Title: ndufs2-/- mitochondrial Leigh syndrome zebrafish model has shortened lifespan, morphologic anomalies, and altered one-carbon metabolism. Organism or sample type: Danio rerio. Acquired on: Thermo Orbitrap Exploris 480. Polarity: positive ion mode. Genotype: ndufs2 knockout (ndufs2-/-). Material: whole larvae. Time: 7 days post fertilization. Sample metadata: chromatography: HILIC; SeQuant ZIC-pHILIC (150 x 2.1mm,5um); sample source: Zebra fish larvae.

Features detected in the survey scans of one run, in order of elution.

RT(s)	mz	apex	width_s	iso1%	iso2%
333	307.045	1.2e6	26	12	-
333	149.060	5.8e5	10	-	-
333	103.054	4.7e5	10	-	-
333	287.209	3.9e5	20	-	-
333	166.090	3.3e5	7	-	-
333	151.081	2.7e5	11	-	-
333	107.049	2.4e5	9	-	-
333	254.089	2.0e5	13	-	-
333	207.113	1.5e5	9	-	-
333	166.091	1.5e5	9	-	-
333	94.045	1.1e5	16	-	-
333	300.202	7.6e4	9	-	-
334	179.005	6.6e5	16	-	-
334	408.150	3.2e5	14	-	-
334	772.275	1.7e5	19	-	-
334	200.184	1.4e5	7	-	-
334	392.023	1.2e5	6	-	-
334	559.152	1.1e5	7	-	-
334	159.077	9.9e4	51	-	-
336	85.029	3.3e5	9	-	-
336	537.170	1.2e5	9	-	-
337	241.104	3.6e5	11	-	-
337	218.088	2.3e5	10	-	-
337	204.117	2.2e5	13	-	-
337	469.324	1.9e5	7	-	-
337	336.109	1.9e5	9	-	-
337	107.967	1.2e5	7	-	-
337	310.202	8.8e4	24	-	-
338	88.076	7.6e5	17	-	-
338	236.163	6.2e5	9	-	-
338	200.077	5.6e5	16	-	-
338	320.131	4.2e5	9	-	-
338	317.156	3.4e5	9	-	-
338	189.124	3.3e5	13	-	-
338	342.126	2.9e5	11	-	-
338	244.078	2.6e5	6	-	-
338	292.074	2.5e5	14	-	-
338	351.157	1.9e5	13	-	-
338	677.235	1.6e5	10	-	-
338	592.258	1.3e5	7	-	-
338	225.047	8.3e4	14	-	-
340	352.245	1.4e6	7	15	-
340	226.106	9.2e5	19	12	-
340	491.306	7.7e5	11	-	-
340	329.183	4.9e5	9	-	-
340	177.137	4.3e5	26	-	-
340	342.171	4.2e5	10	-	-
340	438.282	4.0e5	7	-	-
340	459.205	2.6e5	10	-	-
340	358.100	2.6e5	10	-	-
340	257.082	2.5e5	9	-	-
340	195.600	2.4e5	7	-	-
340	475.179	2.3e5	11	-	-
340	507.280	2.2e5	7	-	-
340	343.185	1.8e5	13	-	-
340	353.154	1.8e5	14	-	-
340	576.284	1.8e5	10	-	-
340	312.178	1.0e5	10	-	-
341	85.029	6.0e5	7	-	-
341	216.055	4.0e5	16	-	-
341	226.776	3.6e5	10	32	-
341	185.059	3.1e5	21	-	-
341	329.175	2.6e5	14	-	-
341	374.227	2.2e5	7	-	-
341	202.108	1.9e5	10	-	-
341	145.050	1.2e5	17	-	-
343	326.193	4.7e5	23	31	-
343	173.129	3.9e5	11	-	-
343	242.080	3.2e5	17	-	-
343	263.197	2.5e5	16	-	-
343	407.240	2.5e5	13	-	-
343	271.097	2.5e5	20	-	-
343	345.188	2.4e5	9	-	-
343	87.093	2.4e5	16	-	-
343	259.152	2.2e5	16	-	-
343	293.145	2.1e5	13	-	-
343	218.082	2.1e5	9	-	-
343	929.471	1.1e5	11	-	-
344	183.062	1.7e6	14	-	-
344	204.120	6.4e5	4	-	-
344	171.077	4.1e5	9	-	-
344	294.214	4.1e5	10	-	-
344	235.108	3.0e5	7	-	-
344	214.093	2.1e5	26	-	-
344	242.101	2.0e5	7	-	-
344	1171.127	1.7e5	9	125	-
346	233.150	5.7e5	13	-	-
347	181.029	1.4e6	46	-	-
347	146.118	9.5e5	16	-	-
347	209.093	3.9e5	13	-	-
347	236.075	3.0e5	11	-	-
347	130.087	2.9e5	24	-	-
347	200.165	2.9e5	30	-	-
347	264.082	2.0e5	9	-	-
347	293.079	1.5e5	13	-	-
347	256.067	1.5e5	10	-	-
347	224.089	1.3e5	16	-	-
347	406.112	1.2e5	10	-	-
347	308.048	1.1e5	13	-	-
347	99.055	1.1e5	39	-	-
347	758.223	1.0e5	10	-	-
347	272.041	9.0e4	7	-	-
347	107.967	8.9e4	13	-	-
348	234.078	4.7e5	20	-	-
348	104.993	3.7e5	19	-	-
348	234.086	2.8e5	7	-	-
348	176.142	2.1e5	6	-	-
348	359.266	1.3e5	16	-	-
348	250.988	1.1e5	26	-	-
348	1172.631	9.7e4	14	-	-
348	256.121	7.8e4	11	-	-
350	177.135	6.1e5	14	-	-
350	200.049	2.7e5	19	-	-
350	184.057	1.9e5	7	-	-
350	175.108	1.6e5	7	-	-
350	87.093	1.5e5	6	-	-
350	197.001	1.2e5	31	-	-
350	252.049	1.1e5	11	-	-
350	214.108	8.0e4	9	-	-
351	218.139	6.7e5	11	14	-
351	152.057	4.9e5	7	-	-
351	416.262	3.7e5	10	-	-
351	389.152	2.0e5	10	-	-
351	318.082	1.4e5	6	-	-
351	390.138	1.3e5	11	-	-
351	258.070	1.0e5	10	-	-
351	205.121	1.0e5	10	-	-
351	152.082	9.8e4	16	-	-
351	147.113	9.6e4	29	-	-
351	792.556	8.9e4	6	-	-
351	96.922	8.0e4	9	-	-
351	846.294	7.9e4	26	-	-
351	361.166	7.6e4	6	-	-
353	176.066	1.6e6	7	13	-
353	255.120	6.7e5	23	11	16
353	215.140	5.9e5	23	-	-
353	192.040	5.7e5	21	-	-
353	174.039	5.0e5	6	-	-
353	348.175	2.8e5	14	-	-
353	460.226	2.7e5	10	-	-
353	329.143	2.1e5	11	-	-
353	438.244	1.8e5	14	-	-
353	184.065	1.5e5	21	-	-
353	405.126	1.2e5	11	-	-
353	150.078	1.2e5	7	-	-
353	542.229	1.1e5	7	-	-
353	332.165	8.8e4	19	-	-
353	160.097	8.5e4	19	-	-
353	124.040	8.4e4	10	-	-
353	115.076	8.0e4	7	-	-
353	217.119	7.8e4	13	-	-
354	236.075	4.2e5	9	-	-
354	277.102	1.8e5	11	-	-
354	230.071	1.6e5	6	-	-
354	364.153	1.4e5	7	-	-
354	160.902	1.3e5	13	-	-
354	87.094	1.3e5	6	-	-
354	124.087	1.0e5	14	-	-
354	200.023	7.8e4	26	-	-
356	166.087	1.6e6	10	-	-
356	205.119	5.0e5	9	-	-
356	282.049	2.6e5	11	-	-
356	130.050	2.3e5	11	-	-
356	184.145	1.6e5	17	-	-
356	144.928	1.2e5	14	-	-
356	260.054	9.4e4	9	-	-
356	480.180	7.7e4	6	-	-
356	222.006	7.7e4	7	-	-
357	141.066	4.8e5	9	-	-
357	166.055	2.4e5	46	-	-
357	204.087	2.2e5	14	-	-
357	211.106	1.5e5	19	-	-
357	458.198	1.3e5	6	-	-
357	302.147	1.2e5	11	-	-
357	148.061	1.2e5	26	-	-
357	436.216	1.1e5	6	-	-
357	84.045	1.0e5	16	-	-
357	273.145	9.4e4	13	-	-
358	210.110	1.3e6	7	-	-
358	138.055	4.7e5	7	-	-
358	266.075	3.9e5	11	-	-
358	129.103	3.5e5	7	-	-
358	84.081	3.0e5	39	-	-
358	291.118	2.3e5	7	-	-
358	747.421	2.2e5	14	-	-
358	127.123	1.9e5	19	-	-
358	233.977	1.7e5	10	-	-
358	246.145	1.2e5	13	-	-
358	125.071	1.0e5	39	-	-
358	837.461	9.4e4	21	68	-
358	176.023	8.2e4	20	-	-
358	583.256	8.2e4	9	-	-
358	358.246	8.2e4	9	-	-
360	181.029	1.6e6	10	-	-
360	241.155	1.3e6	6	-	-
360	182.068	1.2e6	10	-	-
360	244.093	1.0e6	10	-	-
360	112.051	4.5e5	13	-	-
360	369.053	2.0e5	7	-	-
360	218.003	1.5e5	9	-	-
